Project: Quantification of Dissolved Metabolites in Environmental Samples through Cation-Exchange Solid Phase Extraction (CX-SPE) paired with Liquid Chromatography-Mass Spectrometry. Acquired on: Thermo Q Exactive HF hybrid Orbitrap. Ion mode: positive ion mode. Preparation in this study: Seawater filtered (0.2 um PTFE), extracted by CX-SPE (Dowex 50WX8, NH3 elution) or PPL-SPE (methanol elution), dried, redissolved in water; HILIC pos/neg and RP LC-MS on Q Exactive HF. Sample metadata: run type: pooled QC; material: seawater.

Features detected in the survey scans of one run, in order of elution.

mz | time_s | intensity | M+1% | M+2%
437.102 | 763 | 2.2e4 | - | -
105.045 | 765 | 6.8e4 | - | -
106.053 | 765 | 4.4e4 | - | -
349.018 | 765 | 4.2e4 | - | -
304.249 | 766 | 1.8e4 | - | -
351.014 | 766 | 1.7e4 | - | -
399.145 | 769 | 1.8e4 | - | -
246.964 | 771 | 3.4e4 | - | -
286.956 | 771 | 1.6e4 | - | -
294.970 | 772 | 5.9e4 | - | -
350.996 | 772 | 4.4e4 | - | -
608.090 | 772 | 4.3e4 | - | -
400.093 | 772 | 4.1e4 | - | -
311.057 | 772 | 3.5e4 | - | -
333.039 | 772 | 3.4e4 | - | -
330.937 | 772 | 2.2e4 | - | -
334.962 | 772 | 2.1e4 | - | -
378.111 | 773 | 5.5e4 | - | -
630.072 | 773 | 1.7e4 | - | -
228.998 | 774 | 1.2e5 | - | -
307.032 | 774 | 6.2e4 | - | -
329.014 | 774 | 4.9e4 | - | -
374.086 | 774 | 3.4e4 | - | -
204.979 | 774 | 3.0e4 | - | -
396.068 | 774 | 3.0e4 | - | -
355.021 | 774 | 2.9e4 | - | -
242.939 | 774 | 2.7e4 | - | -
195.013 | 774 | 2.4e4 | - | -
324.989 | 774 | 2.0e4 | - | -
239.070 | 774 | 1.8e4 | - | -
114.103 | 774 | 1.7e4 | - | -
204.033 | 774 | 1.7e4 | - | -
138.055 | 774 | 1.6e4 | - | -
127.025 | 775 | 9.6e4 | - | -
224.973 | 775 | 8.0e4 | - | -
303.007 | 775 | 2.3e4 | - | -
200.954 | 775 | 2.0e4 | - | -
428.083 | 775 | 1.8e4 | - | -
238.977 | 776 | 7.6e4 | - | -
170.012 | 776 | 5.4e4 | - | -
